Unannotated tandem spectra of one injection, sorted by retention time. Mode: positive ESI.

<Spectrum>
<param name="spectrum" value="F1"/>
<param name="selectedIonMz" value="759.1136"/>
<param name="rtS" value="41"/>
<mz>622.0306 121.0647 138.0923 623.0322 624.0457 540.0097 477.9942</mz>
<intensity>100 29 18 12 4 3 2</intensity>
</Spectrum>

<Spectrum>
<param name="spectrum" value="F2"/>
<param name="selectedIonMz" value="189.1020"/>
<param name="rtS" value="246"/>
<mz>144.0799 143.0718 117.0682 145.0848 155.0592 115.0542 91.0530 130.0637 156.0665 145.0661</mz>
<intensity>100 21 15 11 9 4 4 3 3 2</intensity>
</Spectrum>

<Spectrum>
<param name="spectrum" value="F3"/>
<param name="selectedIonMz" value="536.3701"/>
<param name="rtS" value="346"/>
<mz>536.3678 250.1559 156.0766 518.3624 296.1598 314.1699 268.1651 110.0701 235.1447 519.3665 253.1438 315.1733 424.2756 297.1654 295.1492 474.3715 378.2719 269.1663 379.2768 280.2650 387.0602 207.0658</mz>
<intensity>100 52 49 46 44 39 34 27 15 13 12 11 10 9 8 8 8 8 8 8 7 6</intensity>
</Spectrum>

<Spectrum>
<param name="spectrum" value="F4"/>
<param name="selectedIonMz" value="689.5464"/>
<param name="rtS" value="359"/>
<mz>356.2673 334.2855 357.2705 335.2890 358.2740 112.0861 95.0604 336.2926</mz>
<intensity>100 43 24 10 2 2 2 1</intensity>
</Spectrum>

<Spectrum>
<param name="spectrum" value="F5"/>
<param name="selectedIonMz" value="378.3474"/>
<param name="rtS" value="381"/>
<mz>378.3465 110.0706 156.0753 280.2591 294.2813 121.0636 85.0766 334.2755 281.2685 193.0811 144.0812</mz>
<intensity>100 22 19 17 13 10 8 7 7 6 5</intensity>
</Spectrum>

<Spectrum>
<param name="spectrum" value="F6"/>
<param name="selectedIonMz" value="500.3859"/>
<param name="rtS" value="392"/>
<mz>500.3849 456.3961 278.1865 123.0396 457.4010 233.1582 97.0655</mz>
<intensity>100 25 24 6 5 5 5</intensity>
</Spectrum>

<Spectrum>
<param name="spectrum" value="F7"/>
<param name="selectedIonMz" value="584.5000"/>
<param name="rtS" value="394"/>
<mz>422.3751 280.2633 550.4955 464.4215 584.4954 518.4689 423.3828 551.4965 465.4236 229.1778 478.4359 566.4896 366.3111 242.1842 436.3889 409.3670 281.2650 450.4045 312.2617 309.2851 519.4731 240.1943</mz>
<intensity>100 86 72 58 35 31 29 25 23 20 20 19 19 16 16 15 15 14 13 13 12 12</intensity>
</Spectrum>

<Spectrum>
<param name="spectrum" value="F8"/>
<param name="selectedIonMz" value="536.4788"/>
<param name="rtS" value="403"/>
<mz>536.4781 226.1796 280.2636 519.4529 227.1815 294.2789 520.4533 351.3401 281.2674 296.2684 241.1188 518.4675 295.2865 240.1984 368.3599 187.1335 297.2514 282.2715 144.0782 269.2116 298.2606 521.4614</mz>
<intensity>100 62 33 22 11 9 8 4 4 3 3 3 3 3 2 2 2 2 2 2 2 1</intensity>
</Spectrum>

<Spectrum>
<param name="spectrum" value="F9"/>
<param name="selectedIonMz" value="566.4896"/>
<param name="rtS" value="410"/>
<mz>566.4891 256.1905 280.2632 281.2695 257.1957 294.2793 121.0631 123.0397 549.4560 124.0453 137.0633 270.2045 344.2875 271.1351 281.1337 240.1884 327.2624 550.4734 177.0890 193.0860</mz>
<intensity>100 72 30 13 11 9 8 7 7 6 6 6 5 5 4 4 4 4 4 4</intensity>
</Spectrum>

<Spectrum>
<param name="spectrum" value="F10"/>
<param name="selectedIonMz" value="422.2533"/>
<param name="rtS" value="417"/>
<mz>154.0488 200.0551 155.0518 182.0449 251.1232 379.2329 198.0848 121.0988</mz>
<intensity>100 45 10 7 7 6 6 5</intensity>
</Spectrum>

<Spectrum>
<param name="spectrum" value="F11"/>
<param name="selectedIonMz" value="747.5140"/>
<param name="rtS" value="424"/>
<mz>406.2563 404.2420 407.2585 405.2450 364.2506 410.2304 409.1785 409.2188 407.1656 239.0896 120.0612 367.1791 195.1028 408.2696 123.0400 165.0547 409.2586 346.2370 327.1395 745.5357 386.2221 403.1927</mz>
<intensity>100 24 21 8 6 6 3 3 3 3 2 2 2 2 2 2 2 2 2 2 2 2</intensity>
</Spectrum>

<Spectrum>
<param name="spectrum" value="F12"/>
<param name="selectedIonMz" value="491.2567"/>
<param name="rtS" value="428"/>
<mz>269.0593 223.0538 252.0329 206.0266 210.0224 270.0624 224.0539 234.0214 195.0347 253.0373 225.0543 181.0429 271.0583 489.3417 251.0499 254.0291 81.0696 135.1179 154.0314 233.0397 235.0274 109.1006</mz>
<intensity>100 57 22 22 10 9 6 5 5 4 3 3 3 3 2 2 2 2 2 2 2 2</intensity>
</Spectrum>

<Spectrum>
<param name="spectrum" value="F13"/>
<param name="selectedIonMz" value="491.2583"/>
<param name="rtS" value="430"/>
<mz>269.0594 223.0535 252.0333 206.0266 270.0631 210.0222 234.0226 224.0580 195.0339 225.0522 271.0573 181.0406 253.0361 207.0311 489.3292 97.0656 223.2044 135.1164 81.0700 208.0354 233.0382 164.0129</mz>
<intensity>100 60 29 26 13 12 10 7 5 4 4 4 3 3 3 3 2 2 2 2 2 2</intensity>
</Spectrum>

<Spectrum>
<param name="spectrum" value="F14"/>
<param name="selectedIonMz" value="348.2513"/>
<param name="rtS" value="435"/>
<mz>348.2523 126.0210 95.0854</mz>
<intensity>100 34 5</intensity>
</Spectrum>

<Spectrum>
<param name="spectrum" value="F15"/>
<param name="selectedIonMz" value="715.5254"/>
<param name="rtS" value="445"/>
<mz>182.0808 136.0750 165.0540 404.2802 183.0849 137.0786 358.2735 405.2815 123.0414 312.2542 90.0549 166.0576 408.2732 147.0459 211.0944 164.0754 119.0501 91.0535 386.2645 406.2841 223.2071 366.1779</mz>
<intensity>100 47 32 18 11 6 5 5 5 3 3 3 3 2 2 2 2 2 2 2 2 2</intensity>
</Spectrum>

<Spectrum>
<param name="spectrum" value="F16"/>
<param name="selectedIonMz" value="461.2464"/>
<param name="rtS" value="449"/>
<mz>222.0220 239.0485 195.0592 178.0311 417.2560 240.0516 223.0259 179.0369 192.0125 196.0620 204.0103 210.0235 221.0380 461.2478 241.0432 113.0580 193.0127 180.0286 121.0972 164.0174 400.2283 123.0809</mz>
<intensity>100 70 70 45 16 10 10 8 7 6 6 5 5 5 4 4 4 4 3 3 3 3</intensity>
</Spectrum>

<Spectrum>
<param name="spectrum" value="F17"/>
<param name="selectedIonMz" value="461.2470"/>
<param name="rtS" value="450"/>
<mz>222.0216 178.0323 239.0483 195.0594 204.0137 417.2610 192.0108 223.0260 240.0518 179.0378 164.0174 461.2482 224.0148 400.2325 210.0240 196.0575 241.0431 221.0383 459.3249 205.1939 206.0347</mz>
<intensity>100 72 62 59 16 15 11 11 11 9 8 7 6 5 5 5 4 4 4 4 3</intensity>
</Spectrum>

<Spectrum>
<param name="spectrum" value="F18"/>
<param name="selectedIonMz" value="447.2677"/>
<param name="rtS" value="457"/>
<mz>208.0423 225.0691 149.0054 209.0460 166.0328 226.0733 210.0403 146.0597 180.0472 447.2693 180.0110 163.0198 150.0070 81.0706 162.0536 227.0671 147.0665 121.1006</mz>
<intensity>100 33 16 13 5 3 3 3 3 3 2 2 2 2 1 1 1 1</intensity>
</Spectrum>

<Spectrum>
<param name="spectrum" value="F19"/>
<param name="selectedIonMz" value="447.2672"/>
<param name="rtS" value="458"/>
<mz>208.0426 225.0695 209.0452 226.0714 149.0054 210.0389 166.0316 447.2665 227.0674 180.0474 134.0589 135.1183 121.0991 93.0706</mz>
<intensity>100 72 12 9 9 6 5 3 3 3 2 1 1 1</intensity>
</Spectrum>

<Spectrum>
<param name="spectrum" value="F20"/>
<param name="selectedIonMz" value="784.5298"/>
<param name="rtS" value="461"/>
<mz>338.2693 116.0700 339.2725 225.0696 447.2669 292.2643 117.0742 208.0425 340.2747 448.2693 223.2033 226.0738 320.2594</mz>
<intensity>100 50 22 8 7 4 4 3 2 2 2 1 1</intensity>
</Spectrum>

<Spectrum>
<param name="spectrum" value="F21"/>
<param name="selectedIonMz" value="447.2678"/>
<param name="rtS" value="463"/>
<mz>208.0423 225.0694 209.0466 166.0358 378.2490 202.0580 354.2648 445.3257</mz>
<intensity>100 63 18 6 6 6 5 5</intensity>
</Spectrum>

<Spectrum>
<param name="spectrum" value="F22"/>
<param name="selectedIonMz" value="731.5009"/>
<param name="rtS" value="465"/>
<mz>360.2513 394.2391 361.2544 395.2422 362.2573 396.2394</mz>
<intensity>100 30 22 7 3 2</intensity>
</Spectrum>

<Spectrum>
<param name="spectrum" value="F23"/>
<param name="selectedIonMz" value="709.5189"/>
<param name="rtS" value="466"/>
<mz>338.2693 116.0702 339.2726 150.0582 117.0735 324.2528 104.0530 372.2579 292.2635 340.2780 133.0310 376.2226 151.0606 371.1645 293.2643 223.2046 369.1916 205.1970 123.1168 326.2554 382.2333</mz>
<intensity>100 96 26 21 6 6 5 5 4 3 3 2 2 2 1 1 1 1 1 1 1</intensity>
</Spectrum>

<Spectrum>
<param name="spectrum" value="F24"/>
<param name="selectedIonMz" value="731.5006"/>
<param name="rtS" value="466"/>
<mz>360.2515 394.2395 361.2562 395.2416 362.2586 391.2821 396.2384 338.2713 209.0784 397.1788 392.1871 393.1976 395.1701 181.0806 226.0525 123.0402 382.2391</mz>
<intensity>100 32 21 8 3 3 3 2 2 2 2 1 1 1 1 1 1</intensity>
</Spectrum>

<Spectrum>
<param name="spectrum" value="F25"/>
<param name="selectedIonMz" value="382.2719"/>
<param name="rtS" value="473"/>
<mz>382.2724 121.0647 237.1141 159.0913</mz>
<intensity>100 6 3 3</intensity>
</Spectrum>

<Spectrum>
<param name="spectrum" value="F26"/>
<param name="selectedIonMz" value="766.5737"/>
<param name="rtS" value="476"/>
<mz>188.0707 205.0971 159.0908 427.2950 381.2906 428.2996 189.0733 206.1017 130.0652 338.2685 118.0864 449.2802 187.0851 382.2914 339.1433 409.2837 341.1534 160.0936 121.1010 207.1031 427.2367 450.2800</mz>
<intensity>100 95 42 26 14 10 10 9 5 4 4 4 4 4 3 3 3 3 2 2 2 2</intensity>
</Spectrum>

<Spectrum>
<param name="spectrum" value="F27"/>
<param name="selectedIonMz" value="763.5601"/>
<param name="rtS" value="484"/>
<mz>410.2670 376.2831 411.2697 377.2861 412.2733 188.0699 166.0853 378.2841 294.2442 387.3000 437.2749 120.0799 388.2815 158.0600 148.0742 379.1877 209.0797</mz>
<intensity>100 81 26 19 4 3 3 2 2 2 2 1 1 1 1 1 1</intensity>
</Spectrum>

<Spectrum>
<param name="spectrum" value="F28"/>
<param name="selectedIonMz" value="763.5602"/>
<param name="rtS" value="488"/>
<mz>410.2671 376.2827 411.2690 377.2856 188.0674 166.0872 378.2887 150.0587 412.2738 374.2735 120.0807 409.1872 411.1664 123.0390 409.2127</mz>
<intensity>100 85 28 20 4 4 4 4 3 2 2 1 1 1 1</intensity>
</Spectrum>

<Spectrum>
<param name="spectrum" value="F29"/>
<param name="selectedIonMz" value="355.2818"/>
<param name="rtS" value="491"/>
<mz>355.2834 86.0960 132.1053 97.0635 96.9956 93.0690</mz>
<intensity>100 20 6 4 4 3</intensity>
</Spectrum>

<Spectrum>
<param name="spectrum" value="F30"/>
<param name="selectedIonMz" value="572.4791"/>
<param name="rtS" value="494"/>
<mz>332.2694 95.0603 333.2735 572.4795 112.0861 350.2785 314.2605 137.0574 209.0783 123.0410 133.0869 334.2691 315.2628 197.0731 267.1174 181.0832 179.0676 570.3333 255.1188 293.1309</mz>
<intensity>100 26 24 22 18 7 5 4 4 3 3 3 3 3 3 2 2 2 2 2</intensity>
</Spectrum>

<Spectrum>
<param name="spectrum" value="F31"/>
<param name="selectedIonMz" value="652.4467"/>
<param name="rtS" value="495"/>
<mz>156.0765 376.2620 110.0719 616.4720 377.2633 649.4467 617.4674 394.2635 650.4495 652.4446 330.2585 209.0811 348.2690 181.0835 337.1653 123.0406 358.2459 267.1141 335.1820 295.1153 137.0579 351.1774</mz>
<intensity>100 77 35 32 29 28 15 13 10 8 7 7 7 7 7 6 6 6 6 6 6 5</intensity>
</Spectrum>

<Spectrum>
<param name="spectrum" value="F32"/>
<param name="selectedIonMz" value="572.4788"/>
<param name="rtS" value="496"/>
<mz>332.2699 572.4759 333.2686 112.0875 95.0596 350.2809 181.0851 123.0408 137.0566 334.2730 179.1006 211.0969 253.1436 267.1221 325.1480 197.0834 209.0773 314.2642 177.1255 223.0904</mz>
<intensity>100 46 32 28 23 14 9 8 8 7 7 7 7 7 7 6 6 6 5 5</intensity>
</Spectrum>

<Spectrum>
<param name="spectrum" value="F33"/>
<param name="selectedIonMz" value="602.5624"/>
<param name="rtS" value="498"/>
<mz>280.2638 337.3221 602.5611 281.2667 294.2793 338.3249 295.2833 349.3182 123.0408 282.2672 339.3295 573.5356 292.2636 362.3473 350.3260</mz>
<intensity>100 43 33 23 21 9 6 2 1 1 1 1 1 1 1</intensity>
</Spectrum>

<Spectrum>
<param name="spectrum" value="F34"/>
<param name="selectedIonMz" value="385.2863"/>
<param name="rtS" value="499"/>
<mz>146.0591 385.2915 120.0795 147.0630 118.0637 144.0774 104.0518 255.1203 130.0701 148.0762 179.0993 123.0418 166.0813 97.0657 137.0557 314.2482</mz>
<intensity>100 31 21 14 7 7 6 6 6 6 5 5 4 4 4 4</intensity>
</Spectrum>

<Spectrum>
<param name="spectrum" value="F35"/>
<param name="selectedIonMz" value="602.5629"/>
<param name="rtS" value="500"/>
<mz>280.2630 337.3224 602.5635 281.2674 294.2804 338.3249 295.2820 282.2662 349.3156 181.0844 311.2978 573.5253 137.0567 311.1477 295.1207 362.3543 380.2257 123.0408 203.0311 237.1132 255.1145 296.2827</mz>
<intensity>100 50 36 23 20 13 4 3 2 2 2 1 1 1 1 1 1 1 1 1 1 1</intensity>
</Spectrum>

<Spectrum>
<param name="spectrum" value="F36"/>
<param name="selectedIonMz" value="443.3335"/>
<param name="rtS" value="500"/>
<mz>443.3341 204.1052 123.0820 205.1096 121.1000 261.1273 121.0625 311.1380 188.0694 123.0422</mz>
<intensity>100 4 3 3 2 2 2 2 2 2</intensity>
</Spectrum>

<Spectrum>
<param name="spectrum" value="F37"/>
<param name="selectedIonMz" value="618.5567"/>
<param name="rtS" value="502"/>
<mz>540.0042 294.2799 618.5591 558.0185 477.9886 396.3603 378.3475 353.3174 393.9730 349.3218 415.9672 295.2809 128.1075 455.9908 331.9481 396.2900 157.1335 413.9739 475.9924 615.4677 350.2737 114.0897</mz>
<intensity>100 54 53 43 39 30 26 23 23 20 20 19 18 17 17 16 15 15 15 14 14 12</intensity>
</Spectrum>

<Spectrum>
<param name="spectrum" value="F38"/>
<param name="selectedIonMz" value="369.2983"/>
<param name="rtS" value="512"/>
<mz>369.2977 144.0795 123.0421 237.1112 123.0792 137.0570 209.0779 95.0849</mz>
<intensity>100 17 13 9 8 5 5 4</intensity>
</Spectrum>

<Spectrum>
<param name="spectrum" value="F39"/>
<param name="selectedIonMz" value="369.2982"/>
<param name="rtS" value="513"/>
<mz>369.2984 144.0792 237.1090 209.0762 145.0849 179.0677 147.1160</mz>
<intensity>100 44 6 5 5 5 4</intensity>
</Spectrum>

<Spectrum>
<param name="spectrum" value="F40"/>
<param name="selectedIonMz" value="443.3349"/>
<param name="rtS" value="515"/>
<mz>443.3350 123.0402 137.0549 181.0795 144.0833 261.1225 239.0896 97.0603 95.0857 165.0532</mz>
<intensity>100 5 4 4 3 3 3 3 3 3</intensity>
</Spectrum>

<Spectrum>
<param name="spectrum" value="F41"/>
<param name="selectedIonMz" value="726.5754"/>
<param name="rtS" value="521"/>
<mz>726.5767 392.2900 137.0586 181.0854 123.0425 237.1023 381.1876 351.1753 393.2989 177.0879 195.1012 685.5602 293.1727 334.2824 723.5184 425.2218 195.0237 211.0938 255.1280 341.1606 374.2736 267.1138</mz>
<intensity>100 26 9 7 4 4 4 4 4 3 3 3 3 3 3 3 3 3 2 2 2 2</intensity>
</Spectrum>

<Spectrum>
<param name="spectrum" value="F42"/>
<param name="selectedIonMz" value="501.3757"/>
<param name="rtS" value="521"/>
<mz>501.3751 123.0433 181.0810 195.0971 99.0435 264.1024 179.0677 125.0958 221.1117</mz>
<intensity>100 7 3 3 3 3 3 3 3</intensity>
</Spectrum>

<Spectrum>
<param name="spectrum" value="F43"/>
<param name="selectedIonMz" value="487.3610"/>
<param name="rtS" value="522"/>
<mz>487.3615 485.3425 123.0418</mz>
<intensity>100 4 4</intensity>
</Spectrum>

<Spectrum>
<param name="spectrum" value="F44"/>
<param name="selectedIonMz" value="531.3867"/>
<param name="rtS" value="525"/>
<mz>531.3862 341.2798 529.3745 529.2693 84.0814 197.0775 278.2485 147.1133 324.2514 123.0416 251.1211 221.1170 253.1080 211.0951 209.0763 267.1309 137.0569 183.0611 138.0629</mz>
<intensity>100 8 6 5 5 5 5 4 4 4 4 4 3 3 3 3 3 3 3</intensity>
</Spectrum>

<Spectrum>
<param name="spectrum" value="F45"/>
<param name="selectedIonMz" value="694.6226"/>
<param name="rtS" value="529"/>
<mz>144.0794 385.3233 386.3259 310.3069 161.1061 123.0413 368.2959 162.1059 311.1450 145.0850 311.3147 251.1235 209.0753 195.0967 225.0701 379.1770 181.0818 295.1539 408.3048 253.1106 197.0811</mz>
<intensity>100 51 23 19 19 9 9 7 7 7 6 6 5 5 4 4 4 4 4 3 3</intensity>
</Spectrum>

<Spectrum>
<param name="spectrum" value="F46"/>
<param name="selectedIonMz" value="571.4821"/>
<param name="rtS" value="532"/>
<mz>571.4822 358.2755 404.2800 136.0740 165.0545 359.2752 182.0824 123.0401 181.0836 195.1002 237.1132 405.2857 197.0818 253.1424 121.0622 295.1511 137.0576 124.0459 267.1245 265.1045 304.1941 163.0729</mz>
<intensity>100 14 10 7 4 3 3 3 3 2 2 2 2 2 2 2 2 2 2 2 2 2</intensity>
</Spectrum>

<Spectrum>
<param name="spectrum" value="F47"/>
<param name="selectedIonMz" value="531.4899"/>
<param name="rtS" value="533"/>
<mz>294.2805 311.3056 309.2937 292.2624 123.0411 280.2646 529.3815 221.1181 197.0792 255.1231 312.3121 179.1069 311.2751 179.0674 531.4938 295.2846 181.0811 225.1086 473.3359</mz>
<intensity>100 82 56 52 49 41 41 37 35 33 29 26 25 24 23 22 21 21 20</intensity>
</Spectrum>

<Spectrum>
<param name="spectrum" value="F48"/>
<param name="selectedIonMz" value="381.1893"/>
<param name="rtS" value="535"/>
<mz>144.0802 209.0795 381.1888 145.0853 123.0431 179.0674 379.1737 223.0914 143.0727 137.0572 323.1455 319.1565 193.0792 130.0641</mz>
<intensity>100 17 16 11 10 8 8 7 7 7 6 6 6 5</intensity>
</Spectrum>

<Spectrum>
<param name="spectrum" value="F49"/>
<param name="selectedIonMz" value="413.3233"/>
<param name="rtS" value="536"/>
<mz>144.0806 413.3233 145.0836 209.0778 394.3098 123.0793 181.0860 221.1123</mz>
<intensity>100 54 21 7 5 4 4 3</intensity>
</Spectrum>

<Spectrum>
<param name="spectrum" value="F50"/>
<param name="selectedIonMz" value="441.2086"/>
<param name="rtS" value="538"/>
<mz>123.0416 209.0788 237.1079 109.1031 165.0523 137.0555 251.1269 121.0637 169.0485 439.4911 151.1464 223.0916 439.2238 197.0791 293.1350</mz>
<intensity>100 65 39 37 36 31 29 28 27 25 23 23 21 21 19</intensity>
</Spectrum>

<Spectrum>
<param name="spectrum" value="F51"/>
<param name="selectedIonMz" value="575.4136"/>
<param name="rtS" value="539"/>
<mz>575.4133 573.4008 181.0846 137.0573 151.0732 197.0773 123.0806 293.1343 169.0887 237.1145 337.1612 329.1573 211.0927 209.0747</mz>
<intensity>100 33 6 6 5 5 4 4 4 4 4 4 4 3</intensity>
</Spectrum>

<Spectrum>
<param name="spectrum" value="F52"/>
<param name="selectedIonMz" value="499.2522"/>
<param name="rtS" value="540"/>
<mz>181.0827 123.0418 121.0608 237.1122 163.0743 195.1000 197.0787 497.2856 223.0957 137.0532 323.1508 209.0722 219.1324 255.1181 265.1064 111.0813 325.1682</mz>
<intensity>100 95 68 68 53 43 42 39 38 33 32 31 31 30 30 29 28</intensity>
</Spectrum>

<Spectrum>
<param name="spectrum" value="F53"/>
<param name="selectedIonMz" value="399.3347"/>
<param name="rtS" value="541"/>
<mz>144.0811 145.0842 209.0819 161.1060 382.3091 197.0761 256.2612 123.0796 397.1823 123.0403 159.1146 143.0744</mz>
<intensity>100 13 3 3 2 2 2 2 1 1 1 1</intensity>
</Spectrum>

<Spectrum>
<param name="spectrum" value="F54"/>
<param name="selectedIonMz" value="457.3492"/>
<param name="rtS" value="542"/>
<mz>457.3513 220.1122 123.0416 137.0568 209.0803 235.1346 111.1156 223.0965 181.0875 123.0808 108.0877 455.2818</mz>
<intensity>100 19 12 5 5 4 4 4 4 3 3 3</intensity>
</Spectrum>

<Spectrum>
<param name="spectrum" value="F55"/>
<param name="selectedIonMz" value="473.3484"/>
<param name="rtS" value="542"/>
<mz>473.3448 188.0707 197.0775 90.9749 471.2624 193.0822 139.0746 159.0941</mz>
<intensity>100 15 9 5 4 4 4 4</intensity>
</Spectrum>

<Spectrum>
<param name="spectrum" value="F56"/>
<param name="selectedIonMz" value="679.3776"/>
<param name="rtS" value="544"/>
<mz>679.3791 677.4835 471.1979 384.1651 352.1918 123.0399 473.1897 318.2043 263.0099 195.0980 235.1360 209.0753 677.4221 306.1896 319.2292 121.0632 472.1896 676.4809 323.1427 253.1430 237.1077 365.1588</mz>
<intensity>100 69 27 26 14 14 10 10 10 9 9 9 9 8 8 8 7 7 6 6 6 6</intensity>
</Spectrum>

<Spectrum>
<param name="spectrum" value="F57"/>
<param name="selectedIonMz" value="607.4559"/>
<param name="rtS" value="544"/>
<mz>571.4800 572.4859 605.4240 607.4610 573.4880 197.0791 323.1507 605.2841 309.1711 501.4081 137.0581 115.0757 363.2402 191.0691 177.0898 307.1135</mz>
<intensity>100 35 31 11 5 3 3 2 2 2 2 2 2 2 2 2</intensity>
</Spectrum>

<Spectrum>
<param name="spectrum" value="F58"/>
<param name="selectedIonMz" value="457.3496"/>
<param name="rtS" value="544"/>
<mz>457.3504 279.1245 123.0441 137.0561 109.0626 123.0808 253.1033 267.1199 179.0675 179.1035 193.0845 209.0803</mz>
<intensity>100 7 6 5 5 5 4 4 4 4 4 4</intensity>
</Spectrum>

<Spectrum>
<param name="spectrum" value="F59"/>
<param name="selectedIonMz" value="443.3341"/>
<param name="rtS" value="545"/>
<mz>443.3353 441.3165 195.0987 123.0452 209.0779 269.1403 237.1113 441.2157 179.0672 361.1992 311.1435 137.0583 139.0773 151.0722</mz>
<intensity>100 11 5 5 4 3 3 3 3 3 3 3 3 2</intensity>
</Spectrum>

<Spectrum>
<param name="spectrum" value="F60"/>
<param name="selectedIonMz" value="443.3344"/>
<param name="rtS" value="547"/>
<mz>443.3349 441.3193 123.0408 237.1071 137.0571 223.0933 153.0558 181.0824 120.0808 253.1375 253.0991</mz>
<intensity>100 14 7 5 5 4 4 4 4 3 3</intensity>
</Spectrum>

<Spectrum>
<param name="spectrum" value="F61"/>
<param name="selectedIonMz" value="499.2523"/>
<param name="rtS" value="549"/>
<mz>381.3006 159.0648 295.1546 123.0431 265.2563 497.2711 195.1017 121.0613 193.0844 237.1111 181.0849 499.2505 135.1194 209.0755 382.3017 325.1269 139.1101 188.0716 293.1345 497.2334 137.0578 367.1775</mz>
<intensity>100 79 41 39 38 36 33 32 32 32 30 28 26 19 19 18 17 17 17 17 16 16</intensity>
</Spectrum>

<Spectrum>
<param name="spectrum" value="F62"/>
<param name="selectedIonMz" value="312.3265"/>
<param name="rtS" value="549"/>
<mz>312.3268 242.2483 243.2511 88.0752 144.1369 310.3062 181.0826 158.1519 156.1388 95.0882 130.1224 102.0903 151.1098 170.1551 107.0815 137.0916 116.1038 198.1827 88.1111 153.1250 109.1003</mz>
<intensity>100 33 8 2 2 1 1 1 1 1 1 1 1 1 1 1 1 1 1 1 1</intensity>
</Spectrum>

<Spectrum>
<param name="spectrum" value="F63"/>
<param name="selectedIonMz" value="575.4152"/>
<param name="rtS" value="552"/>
<mz>575.4127 355.2946 353.2737 573.4085 123.0391 116.0707 573.4492 197.0787 253.1045 354.2903 115.0882 336.2527 133.0948 195.1003 573.2651 251.1284 181.0814 515.4116 321.1636 137.0548 293.1331 307.1513</mz>
<intensity>100 10 9 6 6 5 4 4 4 4 3 3 3 3 3 3 3 3 2 2 2 2</intensity>
</Spectrum>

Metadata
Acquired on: maXis
Sample: material: synthetic N-acyl amide mixture from C15:1 fatty acid; run type: standard; method: LC-MS/MS positive mode, maXis Q-ToF
Title: Synthetic mixtures of acyl amides
